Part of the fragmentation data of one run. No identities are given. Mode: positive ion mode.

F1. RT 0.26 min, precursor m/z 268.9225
mass = { 250.910,236.947,232.954,232.934,232.898,222.912,218.939,214.945,214.913,205.864,204.910,200.933,194.930,188.911,186.904,175.938,152.976,88.981 };
I = { 999,124,65,90,221,174,169,140,48,205,217,240,49,116,134,98,105,64 };

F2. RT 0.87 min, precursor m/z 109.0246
mass = { 109.025,107.007,99.972,96.094,90.977,90.935,90.902,88.967,84.960,82.110,81.069,80.993,80.951,80.940,79.012,60.985 };
I = { 999,193,100,16,102,11,37,100,76,12,10,215,8,20,136,67 };

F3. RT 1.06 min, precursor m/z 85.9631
mass = { 85.963,76.971,72.062,69.030,68.982,57.943,52.980 };
I = { 999,83,60,6,189,17,15 };

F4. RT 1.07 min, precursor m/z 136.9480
mass = { 134.937,128.843,118.982,118.945,116.957,108.989,108.959,108.926,106.942,101.006,100.934,92.964,90.948,81.069,80.992,74.999 };
I = { 112,41,94,999,30,273,67,141,166,137,186,601,396,180,163,75 };

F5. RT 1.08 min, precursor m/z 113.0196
mass = { 113.020,95.008,85.959,84.960 };
I = { 999,811,39,811 };

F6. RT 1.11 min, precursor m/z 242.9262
mass = { 206.903,111.088,106.949,90.977 };
I = { 167,169,999,223 };

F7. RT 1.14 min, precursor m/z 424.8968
mass = { 362.752,332.970,310.863,288.922,221.936,220.934,158.963,106.952,90.977 };
I = { 44,40,39,495,63,999,42,67,579 };

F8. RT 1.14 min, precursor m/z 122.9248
mass = { 122.925,105.003,104.966,95.008,93.028,92.992,74.998 };
I = { 999,54,160,248,10,193,71 };

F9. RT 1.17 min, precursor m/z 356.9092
mass = { 338.956,337.084,320.996,310.853,292.970,288.927,242.876,230.001,221.938,220.935,219.081,219.020,190.939,188.872,177.023,168.966,117.993,90.977 };
I = { 176,86,91,35,57,59,106,159,361,852,136,116,112,153,349,70,40,999 };

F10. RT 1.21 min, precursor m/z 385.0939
mass = { 385.089,367.087,307.061,301.049,277.050,265.049,247.041,229.030,211.018,205.061,205.029,203.054,187.016,183.024,175.019,159.024,157.007,145.006 };
I = { 179,107,387,128,154,999,569,257,109,270,349,342,221,178,156,113,251,302 };

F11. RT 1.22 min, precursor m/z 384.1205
mass = { 384.121,325.096,325.074,294.004,204.057,203.054 };
I = { 999,17,40,20,544,480 };

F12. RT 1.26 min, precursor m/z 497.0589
mass = { 316.994,256.972,226.964,196.951 };
I = { 999,101,154,193 };

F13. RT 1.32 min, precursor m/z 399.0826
mass = { 301.014,291.038,261.024,249.026,240.997,239.973,232.992,219.049,219.018,218.931,210.983,203.049,189.071,182.956,180.974,174.004,170.996,158.997 };
I = { 288,378,389,410,322,292,261,731,999,279,349,304,270,267,891,845,392,923 };

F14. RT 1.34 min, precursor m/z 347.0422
mass = { 308.985,282.984,281.053,265.012,254.993,240.891,221.033,219.019,212.928,203.024,196.970,191.023,170.996,166.977,158.998,131.001,115.038,110.973 };
I = { 58,57,45,41,337,50,156,502,48,97,64,999,260,194,67,220,45,59 };

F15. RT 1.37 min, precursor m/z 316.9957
mass = { 316.995,301.164,279.064,270.950,256.977,230.949,226.962,219.040,211.954,208.951,196.953,177.033,170.995,165.951,159.029,147.965,136.931,69.033 };
I = { 53,42,51,41,56,45,215,55,47,110,999,88,96,55,49,79,224,40 };

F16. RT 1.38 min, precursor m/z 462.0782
mass = { 365.052,350.042,301.984,301.024,283.018,282.013,275.992,270.962,252.992,249.030,219.019,216.016,210.000,183.971,180.977,170.996,158.997,115.040 };
I = { 53,51,45,48,43,999,81,63,75,81,85,44,71,122,43,299,155,63 };

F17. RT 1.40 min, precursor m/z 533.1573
mass = { 441.090,381.068,362.098,282.073,281.072,279.041,272.066,261.029,200.045,191.041,182.033,145.050,127.039,85.028 };
I = { 51,61,183,49,999,42,266,33,317,260,58,65,93,131 };

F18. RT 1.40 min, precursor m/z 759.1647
mass = { 543.124,501.111,471.099,453.086,442.096,441.092,418.049,417.048,382.072,381.070,351.061,322.054,321.048,291.039,261.033,243.016,170.996,145.050 };
I = { 77,31,47,36,59,609,85,999,32,273,100,52,109,46,152,82,60,47 };

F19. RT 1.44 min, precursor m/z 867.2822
mass = { 867.282,697.225,696.850,696.729,696.227,695.706,615.644,525.665,525.166,467.119,354.106 };
I = { 999,87,14,229,360,43,42,19,82,12,40 };

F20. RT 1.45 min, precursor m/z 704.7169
mass = { 441.092,381.070,363.099,362.099,282.076,281.072,272.067,200.045,191.039,182.034,145.049,85.028 };
I = { 62,33,95,999,84,819,218,56,65,62,56,55 };

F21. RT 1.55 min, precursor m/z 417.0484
mass = { 352.867,344.840,321.050,320.883,299.975,293.922,291.040,273.029,261.030,254.993,243.019,231.019,219.016,201.010,185.039,182.995,170.997,158.998 };
I = { 80,95,249,96,78,98,169,90,999,250,319,69,116,215,105,221,130,99 };

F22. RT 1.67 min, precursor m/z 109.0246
mass = { 109.026,107.011,90.992,90.978,90.953,80.992,79.013,69.983 };
I = { 999,144,314,345,89,286,669,281 };

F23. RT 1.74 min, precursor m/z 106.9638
mass = { 105.012,89.017,88.983,88.953,79.947,79.051,78.997,78.983,77.036,77.018,75.002,70.980,60.986,59.006 };
I = { 59,134,328,999,151,89,61,135,58,228,878,921,577,609 };

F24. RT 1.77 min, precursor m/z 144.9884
mass = { 136.930,135.940,128.941,127.957,127.037,116.955,116.942,112.977,101.009,100.938,98.988,98.978,98.935,85.109,85.029,84.959,69.034,57.031 };
I = { 309,174,366,97,611,76,389,290,478,139,999,462,371,81,545,950,618,169 };

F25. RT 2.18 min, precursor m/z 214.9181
mass = { 214.917,205.911,196.955,196.918,196.904,192.075,182.935,170.924,168.956,167.933,164.955,136.930,56.963 };
I = { 999,21,25,67,57,11,27,74,27,10,27,84,55 };

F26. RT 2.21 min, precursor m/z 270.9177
mass = { 270.919,253.245,252.949,252.905,238.933,234.971,234.880,234.862,216.915,210.065,208.778,194.926 };
I = { 999,20,132,321,12,109,10,36,56,22,13,115 };

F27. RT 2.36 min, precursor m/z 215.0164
mass = { 215.018,196.981,196.922,182.961,178.975,178.932,170.926,164.958,158.928,154.897,150.914,140.917,136.932,128.943,116.956,101.018,88.952,84.959 };
I = { 248,109,125,90,230,114,169,305,130,127,184,999,330,196,90,120,106,489 };

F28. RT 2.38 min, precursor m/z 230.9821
mass = { 212.948,212.915,202.910,194.909,184.976,182.934,150.968,140.986,134.945,126.970,124.990,122.978,120.948,113.005,98.977,96.996,84.958,74.977 };
I = { 342,142,232,215,225,147,207,403,204,723,999,195,177,175,240,388,970,291 };

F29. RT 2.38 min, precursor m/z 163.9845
mass = { 163.985,154.985,154.957,140.986,134.941,133.979,133.966,131.980,131.950,130.966,117.992,117.974,115.966,113.941,106.960,88.979,84.959,55.944 };
I = { 999,182,70,344,37,89,89,215,388,54,61,43,41,73,60,72,49,58 };

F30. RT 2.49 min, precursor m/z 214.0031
mass = { 214.003,196.982,195.953,195.913,186.955,186.894,181.901,177.851,167.996,165.939,150.985,150.917,138.054,134.943,130.045 };
I = { 999,47,146,27,8,98,99,90,167,35,5,92,46,116,43 };

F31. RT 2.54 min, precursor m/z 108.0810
mass = { 108.080,103.975,93.078,93.058,89.955,86.914,81.012,80.967,79.940,78.986,76.997,76.039,76.028,76.005,74.998,68.981,64.977,53.038 };
I = { 999,131,19,118,118,58,20,192,10,60,78,7,8,157,91,28,24,95 };

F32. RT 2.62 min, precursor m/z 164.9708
mass = { 154.957,147.007,146.960,134.942,133.026,132.902,116.993,106.962,103.014,102.968,100.931,97.985,88.968,86.954,84.958,78.985,68.970,56.942 };
I = { 195,476,945,190,333,199,252,347,319,213,999,359,257,209,416,234,428,359 };

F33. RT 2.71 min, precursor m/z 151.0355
mass = { 133.024,122.954,121.011,119.010,118.919,110.958,105.000,103.015,100.930,89.057,88.997,88.914,84.958,78.985,68.981,60.986,56.962,56.940 };
I = { 247,493,153,393,266,377,189,999,544,212,317,460,154,234,161,343,157,264 };

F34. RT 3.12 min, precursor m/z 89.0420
mass = { 89.042,75.024,70.980,68.981,60.986,60.973,59.031,59.008,50.972 };
I = { 112,79,79,50,160,59,999,46,65 };

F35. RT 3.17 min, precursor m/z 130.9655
mass = { 130.964,114.950,85.964,84.960 };
I = { 561,35,54,999 };

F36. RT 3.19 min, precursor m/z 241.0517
mass = { 223.141,222.965,222.934,222.916,221.928,220.946,209.024,208.949,207.010,192.994,191.013,176.906,160.967,153.943,116.995,114.950 };
I = { 32,49,32,37,125,34,90,49,300,115,999,45,54,93,82,89 };

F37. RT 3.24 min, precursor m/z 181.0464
mass = { 163.035,162.998,162.970,162.938,151.024,150.964,149.017,148.971,144.928,134.944,133.026,120.077,119.010,118.944,116.932,107.926,84.960 };
I = { 35,52,37,133,50,50,93,47,55,418,84,43,120,35,227,31,999 };

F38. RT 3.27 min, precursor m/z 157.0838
mass = { 139.008,138.963,138.948,116.931,101.951,84.960,74.928,69.003,68.984,56.966 };
I = { 120,367,269,72,148,999,45,114,237,308 };

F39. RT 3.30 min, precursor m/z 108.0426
mass = { 108.042,98.971,76.927 };
I = { 999,149,13 };

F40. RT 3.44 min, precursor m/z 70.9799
mass = { 70.979,68.981,55.942 };
I = { 999,109,98 };

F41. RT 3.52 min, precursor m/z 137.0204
mass = { 137.020,134.938,127.921,122.960,119.011,118.987,118.923,116.984,108.986,108.937,106.973,105.005,104.933,98.989,92.962,89.001,62.033,60.985 };
I = { 999,68,42,203,555,122,427,90,150,34,31,27,104,60,59,122,39,163 };

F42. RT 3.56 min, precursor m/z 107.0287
mass = { 89.020,88.953,77.017,75.026,75.003,74.932,59.031,59.007,58.969 };
I = { 259,418,256,149,999,90,36,732,42 };

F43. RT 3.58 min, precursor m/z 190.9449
mass = { 172.959,172.933,156.919,154.976,148.109,147.932,144.960,140.925,134.943,128.943,124.961,116.985,114.967,110.975,98.985,98.976,84.960,68.996 };
I = { 175,822,331,703,158,358,617,211,259,318,223,236,217,190,309,241,999,156 };

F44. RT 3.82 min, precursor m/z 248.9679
mass = { 230.959,216.949,216.858,212.945,211.889,211.014,202.915,198.931,189.040,169.928,159.892,155.020,129.005,126.966,112.053,98.974,84.959,52.999 };
I = { 156,215,189,999,322,199,188,788,158,137,228,171,320,281,205,268,420,197 };

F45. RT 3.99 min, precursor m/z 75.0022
mass = { 75.003,66.014,65.978,64.159,63.412,57.034 };
I = { 999,19,233,38,74,155 };

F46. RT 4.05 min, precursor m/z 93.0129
mass = { 93.013,90.996,85.012,84.961,76.972,75.002,60.986 };
I = { 999,31,78,142,32,443,41 };

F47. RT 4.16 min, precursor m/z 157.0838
mass = { 157.085,138.951,111.908,110.989,109.006,108.948,98.990,92.949,90.992,88.955,84.046,60.951,56.965 };
I = { 714,285,538,648,44,999,242,728,869,232,756,173,228 };

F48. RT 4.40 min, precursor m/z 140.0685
mass = { 140.068,134.941,132.902,122.951,112.897,109.930,96.079,93.955,92.983,78.101,62.926,58.961,53.000 };
I = { 999,143,74,49,106,162,986,86,67,42,33,128,208 };

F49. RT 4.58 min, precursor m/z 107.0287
mass = { 89.040,89.020,88.951,77.019,75.028,75.002,74.929,63.002,60.985,59.008 };
I = { 67,113,238,61,162,999,104,107,45,598 };

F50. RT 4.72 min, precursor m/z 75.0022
mass = { 75.002,71.926,66.013,65.978,59.702,57.415,56.942 };
I = { 999,27,29,520,23,70,198 };

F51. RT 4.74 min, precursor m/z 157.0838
mass = { 157.080,134.933,122.940,121.044,121.004,110.992,100.950,92.950,90.965,79.939,58.958,55.052 };
I = { 49,257,125,55,999,257,40,370,331,577,195,473 };

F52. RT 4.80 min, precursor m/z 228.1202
mass = { 228.124,210.867,195.991,180.040,179.995,178.906,168.941,167.900,166.941,164.962,151.922,147.927,136.930,135.964,135.939,84.960,57.978 };
I = { 999,51,56,20,229,204,25,120,89,16,503,160,28,20,121,237,17 };

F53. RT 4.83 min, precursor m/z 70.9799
mass = { 71.049,71.004,70.979 };
I = { 573,31,999 };

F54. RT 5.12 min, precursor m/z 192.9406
mass = { 192.943,174.960,172.936,162.983,160.981,150.128,146.958,130.945,129.001,128.969,127.954,116.995,116.941,104.992,100.933,88.978,84.960,56.964 };
I = { 197,322,244,134,192,261,179,165,314,184,209,152,158,150,174,229,999,422 };

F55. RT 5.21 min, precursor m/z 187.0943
mass = { 187.096,168.990,166.997,156.992,154.974,138.980,136.932,129.962,126.894,124.962,118.920,113.012,108.971,106.952,98.982,84.959 };
I = { 448,250,127,64,190,999,578,118,85,84,155,100,169,113,33,447 };

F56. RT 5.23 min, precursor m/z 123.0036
mass = { 104.959,95.010,93.993,92.994,90.979,84.960,81.966,80.955,76.998,75.002,68.981,62.984,62.929,58.954,53.039 };
I = { 84,262,51,87,513,72,149,150,999,423,73,140,82,348,168 };

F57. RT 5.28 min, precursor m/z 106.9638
mass = { 89.018,88.953,78.985,77.019,75.026,75.002,74.932,70.980,69.955,65.975,59.007 };
I = { 155,377,74,198,59,999,128,94,30,47,532 };

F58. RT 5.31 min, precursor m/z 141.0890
mass = { 138.951,122.989,122.947,113.948,109.021,108.927,104.982,103.012,98.976,97.084,95.084,92.992,79.014,78.965,76.929,71.965,59.007,56.963 };
I = { 146,132,102,160,101,133,164,95,98,127,100,123,999,267,101,140,142,115 };

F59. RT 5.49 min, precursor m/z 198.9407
mass = { 180.974,168.986,166.957,155.937,154.949,153.038,150.998,150.964,148.956,138.937,136.982,134.939,132.902,129.918,127.917,120.952,109.048,84.960 };
I = { 94,74,416,72,219,67,237,140,160,91,81,136,208,215,102,220,73,999 };

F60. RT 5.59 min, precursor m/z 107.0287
mass = { 89.017,88.953,77.016,75.003,74.928,59.006,56.964 };
I = { 114,275,117,999,103,415,154 };

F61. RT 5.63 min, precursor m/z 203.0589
mass = { 203.058,185.047,185.007,184.943,184.918,175.922,173.031,170.990,166.993,152.978,143.094,136.984 };
I = { 999,128,699,82,99,36,60,599,150,109,66,27 };

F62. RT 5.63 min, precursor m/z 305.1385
mass = { 305.140,287.935,287.127,272.908,272.889,268.919,268.877,266.926,258.219,254.931,250.907,240.912,240.890,225.111,210.918,198.984,194.911,190.963 };
I = { 999,22,456,47,94,166,28,38,19,92,107,88,78,57,68,51,29,67 };

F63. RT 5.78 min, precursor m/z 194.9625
mass = { 194.964,185.952,178.929,177.054,176.964,176.908,163.129,162.992,162.948,148.957,131.073,130.965,117.009,116.983,84.959,58.997 };
I = { 999,55,211,84,192,93,27,658,189,473,90,378,22,253,189,40 };

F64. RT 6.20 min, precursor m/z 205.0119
mass = { 205.013,187.004,179.937,176.964,172.987,172.941,168.992,154.974,144.992,130.883,129.985,128.983,106.955 };
I = { 999,745,86,30,448,81,56,71,74,26,30,29,39 };

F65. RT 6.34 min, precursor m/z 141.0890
mass = { 122.963,122.949,109.028,94.997,90.975,82.998,79.014,78.965,76.999 };
I = { 147,519,869,999,37,245,234,562,186 };

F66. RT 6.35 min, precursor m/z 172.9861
mass = { 172.986,157.003,156.946,154.977,144.983,144.962,141.001,140.982,138.844,126.980,120.978,108.977,79.921 };
I = { 999,53,72,128,24,13,36,36,12,58,37,30,13 };

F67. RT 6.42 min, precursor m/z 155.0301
mass = { 137.032,137.005,136.931,128.955,124.963,123.003,118.921,106.993,106.952,104.948,95.008,92.991,90.977,90.956,84.960,76.997,62.983,61.038 };
I = { 40,39,56,58,140,67,60,69,139,67,999,74,48,56,43,131,57,66 };

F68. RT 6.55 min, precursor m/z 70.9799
mass = { 70.980,56.965,53.039 };
I = { 999,19,129 };

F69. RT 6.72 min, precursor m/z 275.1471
mass = { 275.147,243.939,238.928,229.075,224.940,214.917,212.910,210.998,210.907,207.928,196.965,190.926,185.078,178.930,176.063,149.026,115.006,112.991 };
I = { 999,94,117,153,156,317,85,97,89,87,108,99,85,101,127,93,112,167 };

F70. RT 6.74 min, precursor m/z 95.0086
mass = { 95.009,81.956,81.947,77.030,76.998,65.000,58.035,58.008 };
I = { 999,11,34,11,275,68,16,127 };

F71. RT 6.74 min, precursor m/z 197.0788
mass = { 197.079,179.931,178.979,165.041,164.972,164.947,156.919,152.126,148.966,146.960,134.941,133.023,132.902,119.010,111.889,106.984,88.952,74.929 };
I = { 532,386,338,509,501,644,584,299,406,999,248,498,274,386,272,262,251,511 };

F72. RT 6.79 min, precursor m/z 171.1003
mass = { 166.948,161.924,152.979,150.022,139.000,138.963,138.020,135.021,132.957,125.968,122.969,121.005,120.952,104.959,97.955,96.925,90.994,60.985 };
I = { 78,72,824,94,64,109,101,477,92,115,999,611,146,278,77,87,129,54 };

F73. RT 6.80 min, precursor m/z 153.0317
mass = { 138.964,134.969,125.097,123.968,122.969,122.059,121.003,120.980,120.954,106.990,105.011,103.008,102.939,95.009,90.996,88.953,84.960,60.076 };
I = { 71,66,74,56,198,99,371,90,78,97,470,241,77,80,156,999,445,121 };

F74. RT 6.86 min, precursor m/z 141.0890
mass = { 137.158,122.956,122.913,118.919,109.021,108.978,101.965,96.964,96.927,94.979,91.007,90.981,79.013,76.995,76.927,67.052,56.963 };
I = { 69,260,486,255,259,61,589,162,244,156,60,653,999,275,37,329,177 };

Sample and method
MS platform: 6545 Q-TOF LC/MS
Run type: blank
Dataset: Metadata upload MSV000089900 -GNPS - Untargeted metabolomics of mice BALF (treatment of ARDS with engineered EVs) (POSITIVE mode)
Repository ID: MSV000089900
